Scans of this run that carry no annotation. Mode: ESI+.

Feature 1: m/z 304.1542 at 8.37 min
287.128 635
286.186 36
286.152 29
269.117 339
255.161 36
255.125 47
251.109 45
241.123 683
223.112 594
195.103 33
177.092 31
173.133 27
173.061 27
149.060 104
147.044 999
95.086 30
93.070 33

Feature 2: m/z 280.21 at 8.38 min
280.206 999
263.164 6
245.154 11
235.197 11
220.061 177
219.057 88
202.050 23
201.046 14

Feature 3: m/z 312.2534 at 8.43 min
295.227 400
295.195 42
294.244 49
277.216 306
259.206 109
253.217 47
249.222 344
241.195 45
235.207 47
231.211 135
201.148 41
175.148 57
173.118 162
161.132 59
159.117 54
155.107 53
149.133 171
147.117 78
141.091 57
137.096 74
137.060 194
135.117 306
133.101 83
123.117 77
121.101 187
119.086 63
109.101 999
107.086 128
105.070 58
97.102 43
97.065 39
95.086 291
93.070 102
83.086 54
81.070 202
79.055 60

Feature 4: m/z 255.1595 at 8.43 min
255.160 92
195.138 999
193.159 32
191.143 43
175.149 24
167.143 86
153.091 28
151.148 116
151.112 23
149.133 114
139.076 118
137.096 62
135.117 21
135.081 43
125.096 39
123.117 23
111.081 34
109.101 162
107.086 31
95.086 53

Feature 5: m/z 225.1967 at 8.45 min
225.196 999
143.118 105
100.112 512
83.086 77

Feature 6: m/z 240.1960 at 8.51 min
240.196 124
223.170 248
222.186 26
205.159 65
187.148 222
183.175 34
177.164 118
175.148 36
163.148 48
161.133 36
159.117 38
149.133 57
149.096 32
145.101 91
135.117 138
133.101 21
131.086 78
125.096 22
123.117 31
123.081 51
121.101 338
119.086 57
111.081 33
109.101 300
109.065 28
107.086 172
105.070 39
97.101 77
97.065 38
95.086 999
93.070 146
91.054 39
85.065 25
83.086 120
81.070 530
79.054 104

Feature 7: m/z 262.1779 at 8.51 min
262.179 999
244.175 5
244.139 6
203.108 5
202.124 20
147.117 6
131.086 6
115.076 6
113.059 7
107.086 8
95.086 7
93.070 7

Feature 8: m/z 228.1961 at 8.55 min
228.196 999
213.208 19
211.170 149
196.170 254
193.159 26
179.143 77
178.158 55
175.149 63
163.941 15
161.133 204
151.148 16
149.133 26
137.132 32
137.097 27
135.117 70
133.101 139
123.080 20
121.101 42
119.086 140
114.091 22
111.081 36
109.101 114
107.086 43
105.070 77
100.076 22
99.081 26
97.101 38
97.065 70
95.086 429
93.070 78
91.054 64
85.065 20
84.081 18
83.086 113
81.070 264
79.055 61

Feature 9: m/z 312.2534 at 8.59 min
295.226 227
294.244 63
277.216 425
259.206 110
249.222 155
239.201 57
238.217 84
231.211 243
221.190 183
203.179 80
203.128 250
193.061 74
187.150 62
187.134 83
184.134 118
175.148 67
173.118 64
161.133 71
155.107 64
149.133 174
147.117 80
144.102 71
139.112 230
137.096 112
135.117 374
133.101 101
123.117 462
121.101 439
119.086 76
109.101 999
107.086 148
97.101 84
95.086 297
93.070 143
81.070 318
79.055 71

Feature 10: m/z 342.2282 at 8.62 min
342.233 29
324.221 23
307.191 24
293.139 30
289.180 32
264.196 22
228.196 207
226.181 76
219.175 23
211.170 37
210.186 26
193.159 80
180.175 30
175.148 138
151.148 25
147.117 30
145.102 25
135.117 28
133.102 48
121.102 30
119.086 34
115.039 650
114.055 34
111.081 28
109.101 91
107.086 41
99.044 39
97.101 37
97.029 999
96.045 49
95.086 117
93.070 32
85.029 30
83.086 44
81.070 61
81.034 48

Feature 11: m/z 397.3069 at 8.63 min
397.301 43
379.296 77
362.270 47
361.286 103
348.189 22
226.180 52
172.134 37
171.149 697
154.123 999
153.139 72
137.096 40
119.086 32
109.101 91
107.086 21
95.086 34
93.070 27
81.070 23

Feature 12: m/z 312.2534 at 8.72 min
295.227 126
294.246 49
277.216 232
259.206 66
249.222 80
231.211 205
224.202 76
207.175 153
189.164 129
189.112 263
187.133 102
173.133 70
171.102 53
170.118 107
169.123 132
161.133 62
151.112 243
149.133 120
147.117 71
139.112 62
135.117 178
133.101 134
125.096 188
123.117 999
121.101 180
111.081 51
109.101 215
107.086 145
99.081 43
97.101 114
95.086 195
93.070 100
91.054 48
83.086 62
81.070 528
79.054 58

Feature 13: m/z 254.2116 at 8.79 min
254.212 999
237.185 30
236.201 94
226.217 71
218.191 72
209.190 88
208.206 486
201.164 35
191.180 157
166.159 105
152.144 195
149.133 69
145.101 29
138.128 137
135.117 178
125.096 32
124.112 90
123.117 69
121.101 176
119.085 32
114.091 41
111.117 56
111.081 56
110.097 43
109.101 265
107.086 118
100.076 36
97.101 108
97.065 56
95.086 331
93.070 115
85.101 53
85.065 35
83.086 148
81.070 205
79.054 54

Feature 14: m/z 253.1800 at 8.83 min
221.154 123
203.143 73
185.133 50
179.143 93
177.128 28
175.148 26
163.112 82
161.133 58
161.096 34
159.117 37
147.081 35
145.101 67
143.086 31
135.117 21
133.101 34
127.075 999
123.081 26
121.101 100
121.065 26
119.086 62
109.101 20
109.065 51
107.086 37
105.070 38
95.086 28
95.049 894
93.070 28
85.065 62
81.070 38

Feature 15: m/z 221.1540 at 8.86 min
221.154 266
203.143 175
185.133 119
179.143 26
177.128 55
175.149 66
175.112 28
163.112 90
161.133 104
161.096 77
159.117 60
157.102 38
147.117 42
147.081 69
145.101 87
143.086 49
135.117 44
133.101 83
133.065 27
131.086 26
123.081 56
121.101 96
121.065 37
119.086 113
109.101 34
109.065 37
107.086 72
105.070 86
95.086 69
95.049 999
93.070 93
91.054 34
85.065 30
81.070 36
81.034 44
79.054 28

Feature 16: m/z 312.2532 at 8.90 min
295.226 147
294.243 211
277.216 642
263.128 73
259.206 71
231.211 198
210.186 592
193.159 356
189.112 482
175.148 382
171.102 125
170.118 999
165.128 79
153.091 158
151.112 265
149.133 122
147.117 100
142.123 99
135.117 104
135.081 161
133.101 132
125.096 555
123.117 434
121.101 114
119.086 67
111.081 65
109.101 215
107.086 330
97.101 395
95.086 208
93.070 165
91.054 67
85.065 371
83.086 130
81.070 423
79.054 139

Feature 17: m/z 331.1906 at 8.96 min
331.190 999
313.180 385
295.170 141
285.185 185
271.169 102
269.190 178
267.175 122
257.154 94
225.164 124
211.148 114
211.113 151
203.143 161
203.070 147
197.133 109
185.132 165
185.096 160
183.117 94
173.096 104
171.117 150
169.102 101
159.117 121
159.081 285
157.101 114
147.117 101
145.101 143
143.086 105
133.101 130
131.086 110
119.086 170
111.117 241
111.081 152
109.101 330
107.086 109
105.070 102
95.086 107
81.070 122

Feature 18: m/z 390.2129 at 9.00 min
373.186 946
245.138 81
227.128 119
187.097 999
169.086 170
147.065 43
141.091 20
129.055 198
123.081 20
111.044 515
101.060 157
95.086 25
83.049 76

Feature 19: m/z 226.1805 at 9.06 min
226.180 999
208.170 101
198.185 112
190.159 41
181.159 132
180.175 866
173.133 118
163.148 392
156.175 19
149.133 25
138.128 70
135.117 59
131.086 54
128.107 36
125.096 47
124.112 97
123.117 39
121.101 210
114.091 62
111.080 88
110.096 64
109.101 59
107.086 243
100.076 68
97.101 195
97.065 80
96.081 37
95.086 277
93.070 138
91.054 24
86.060 36
85.065 28
84.081 25
83.086 280
81.070 310
79.054 74

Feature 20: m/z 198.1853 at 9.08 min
198.186 999
181.159 547
180.175 24
163.148 930
156.175 81
142.123 63
139.148 62
139.112 45
137.132 30
135.117 103
128.107 115
125.096 145
123.117 94
121.101 235
114.092 247
111.117 30
111.081 205
109.101 111
107.086 323
100.076 237
99.080 30
97.101 514
97.065 202
95.086 215
93.070 130
86.097 31
86.060 120
85.101 32
85.065 52
83.086 675
83.049 40
81.070 315
79.054 47

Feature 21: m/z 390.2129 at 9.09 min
373.186 999
245.138 73
227.128 122
187.097 909
169.086 151
147.065 47
129.055 187
111.044 438
101.060 120
95.086 24
83.049 72

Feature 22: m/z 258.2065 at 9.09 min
226.180 999
208.170 71
198.185 42
191.143 23
181.159 110
180.175 246
173.133 85
163.148 229
135.117 23
131.086 25
125.096 21
124.112 21
121.101 72
111.080 32
109.101 22
107.086 85
97.101 62
97.065 31
95.086 87
93.070 41
83.086 75
81.070 102

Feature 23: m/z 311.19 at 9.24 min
293.175 66
255.123 155
237.112 825
209.118 999
191.107 56
181.123 36
181.050 50
153.055 95
111.044 47
109.101 21

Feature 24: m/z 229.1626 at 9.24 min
229.163 999
211.112 10
187.112 14
183.117 13
179.180 59
176.152 14
169.102 12
165.092 25
155.087 12
151.040 11
137.133 19
137.097 22
133.069 10
123.117 122
123.081 14
121.101 15
119.086 23
119.053 28
113.060 10
111.117 28
109.101 183
107.085 19
105.070 14
105.038 26
97.101 90
96.089 9
95.086 142
93.070 20
91.054 12
91.022 33
87.026 9
83.086 68
83.049 10
81.070 98
79.055 14
77.006 62

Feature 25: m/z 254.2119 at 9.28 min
254.212 189
237.185 326
236.202 45
219.175 253
204.183 66
201.164 249
191.180 98
179.143 48
177.164 39
172.206 112
163.112 39
161.133 75
159.117 71
149.133 74
145.101 91
137.096 61
135.117 299
133.102 70
131.086 85
123.117 120
123.080 59
121.101 363
119.086 106
111.080 57
109.101 648
107.086 172
105.070 56
97.101 134
97.065 42
95.086 999
93.070 157
91.054 62
85.065 39
83.086 179
81.070 564
79.055 110

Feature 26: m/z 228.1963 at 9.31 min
228.196 92
211.169 74
210.185 27
193.159 248
175.148 627
151.148 107
151.112 37
149.133 71
147.117 124
141.091 20
137.096 86
135.117 63
133.101 224
129.091 28
125.096 29
123.117 85
123.080 51
121.101 57
119.086 190
115.075 26
111.117 43
111.080 98
109.101 655
107.086 77
105.070 71
99.080 34
97.101 272
97.065 88
95.086 999
93.070 129
91.054 62
85.065 55
83.086 326
81.070 403
79.054 54

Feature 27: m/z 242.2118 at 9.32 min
242.212 999
225.185 119
210.186 332
193.159 56
192.175 45
175.148 165
151.148 14
149.133 37
147.117 68
137.096 16
135.117 19
134.097 15
133.101 122
125.096 17
123.117 25
123.080 15
121.101 41
119.086 94
114.091 19
111.081 49
109.101 228
107.086 65
105.070 55
100.076 23
99.081 14
97.101 63
97.065 49
95.086 346
93.070 118
91.054 51
86.060 15
85.065 18
84.081 15
83.086 138
81.070 210
79.054 48

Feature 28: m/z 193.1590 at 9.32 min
193.159 999
175.148 997
149.133 213
147.117 196
137.096 57
135.117 137
133.101 369
123.117 21
123.081 43
121.101 121
120.053 23
119.086 353
111.081 75
109.101 279
109.065 30
107.086 200
105.070 183
99.081 42
97.065 82
95.086 480
93.070 243
91.054 146
85.065 48
83.086 55
83.049 41
81.070 301
79.055 101

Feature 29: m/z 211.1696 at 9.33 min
211.170 147
193.159 223
175.148 653
151.148 137
151.112 31
149.133 122
147.117 163
137.096 83
135.117 82
133.101 337
125.096 22
123.117 46
123.081 61
121.101 78
119.086 300
111.117 33
111.081 95
109.101 554
109.065 28
107.086 135
105.070 146
99.081 33
97.101 249
97.065 149
95.086 999
93.070 220
91.054 142
85.065 67
83.086 343
83.049 29
81.070 500
79.055 101

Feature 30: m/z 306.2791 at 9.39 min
306.280 999
289.180 17
271.169 8
265.163 11
261.222 69
247.206 9
180.139 136
177.128 16
163.112 18
149.096 12
135.081 65
127.148 21
125.097 8
115.039 18
109.101 8
95.086 15
85.101 187

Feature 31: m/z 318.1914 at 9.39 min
113.060 999

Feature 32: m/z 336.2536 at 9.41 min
319.192 53
304.227 76
301.181 36
286.217 58
273.186 39
269.191 40
246.185 37
229.159 38
227.180 24
211.149 26
201.164 30
186.149 487
185.133 27
171.117 42
168.139 282
165.066 37
159.117 51
157.101 32
154.123 280
151.112 742
150.128 116
147.117 25
145.101 67
137.096 156
133.101 879
131.086 54
121.101 23
119.086 71
110.097 128
109.101 123
107.086 50
105.070 70
95.086 75
93.070 999
91.054 81
81.070 52

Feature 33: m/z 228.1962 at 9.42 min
228.196 108
211.170 79
210.186 28
193.159 275
175.149 717
151.148 111
151.112 45
149.133 72
147.117 134
141.091 24
137.096 83
135.117 65
133.101 227
129.091 32
125.096 29
123.117 80
123.081 50
121.101 53
119.086 192
115.076 29
111.117 48
111.081 102
109.101 623
107.086 83
105.070 80
99.081 31
97.101 268
97.065 92
95.086 999
93.070 128
91.054 48
85.065 54
83.086 381
81.070 439
79.055 55

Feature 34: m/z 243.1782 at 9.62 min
243.178 999
225.127 6
201.128 8
197.133 7
193.196 33
183.117 10
173.098 5
169.102 9
157.101 6
151.149 8
147.084 7
145.068 7
137.133 54
135.117 13
133.101 7
133.069 9
125.133 10
123.117 103
121.101 9
119.086 6
119.053 21
111.117 47
109.101 104
107.086 11
105.070 6
105.037 38
97.101 83
95.086 103
93.070 12
91.021 32
87.027 9
85.101 8
83.086 65
81.070 74
79.054 7
77.006 54

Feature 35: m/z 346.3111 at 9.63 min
346.311 999
329.177 8
328.299 19
296.230 6
293.211 6
278.220 12
247.206 30
234.186 34
233.190 200
199.133 13
191.143 7
177.128 10
175.076 7
167.107 9
163.112 15
149.096 6
135.117 8
135.081 47
133.101 8
121.101 8
115.039 6
114.128 164
114.092 15
113.133 11
113.096 6
112.112 8
109.101 8
107.086 10
105.070 7
100.112 25
97.101 6
95.086 14
93.070 6
91.054 14
83.086 15
81.070 11

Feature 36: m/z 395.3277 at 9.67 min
395.323 76
378.301 37
363.301 554
346.275 160
345.291 64
329.248 136
328.264 89
318.280 42
311.237 39
301.253 23
227.212 200
210.186 999
209.202 40
159.117 31
154.123 27
147.117 23
145.101 28
135.117 24
133.101 23
131.086 26
121.101 32
119.086 27
109.101 40
107.086 26
105.070 23
95.086 49
93.070 29
81.070 48

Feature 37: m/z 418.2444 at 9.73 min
401.218 999
273.170 86
255.159 66
201.112 692
183.102 80
165.091 23
147.065 47
129.055 185
111.044 312
101.060 103
83.049 43

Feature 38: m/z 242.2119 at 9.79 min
242.212 218
225.185 115
224.201 54
207.175 394
189.164 815
165.164 111
165.128 51
163.148 60
161.133 100
151.112 132
149.133 62
147.117 212
143.107 39
137.096 115
135.117 69
133.101 312
125.096 176
123.117 370
123.081 64
121.101 197
119.086 172
111.117 167
111.081 96
109.101 654
107.086 208
105.070 79
99.081 44
97.101 654
97.065 59
95.086 999
93.070 129
91.054 73
85.065 79
83.086 460
81.070 605
79.055 80

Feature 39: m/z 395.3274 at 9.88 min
378.301 38
377.303 27
363.301 832
346.275 215
345.292 107
329.248 61
328.264 75
318.279 40
311.237 33
236.202 37
227.212 177
210.186 999
209.201 41
171.149 181
171.117 28
159.117 31
157.101 30
154.123 258
149.096 34
147.117 40
145.102 37
137.097 38
135.117 41
133.101 36
131.086 28
121.101 50
119.086 47
109.101 102
109.065 27
107.086 61
105.070 43
99.081 26
95.086 85
93.070 57
91.054 32
81.070 87

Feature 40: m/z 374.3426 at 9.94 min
374.342 999
292.264 18
261.222 20
248.201 19
191.143 6
177.128 8
166.123 24
135.081 29
127.148 10
126.128 21
114.128 112
85.101 114
83.086 7

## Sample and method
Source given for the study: environmental samples
MS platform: Q Exactive
Run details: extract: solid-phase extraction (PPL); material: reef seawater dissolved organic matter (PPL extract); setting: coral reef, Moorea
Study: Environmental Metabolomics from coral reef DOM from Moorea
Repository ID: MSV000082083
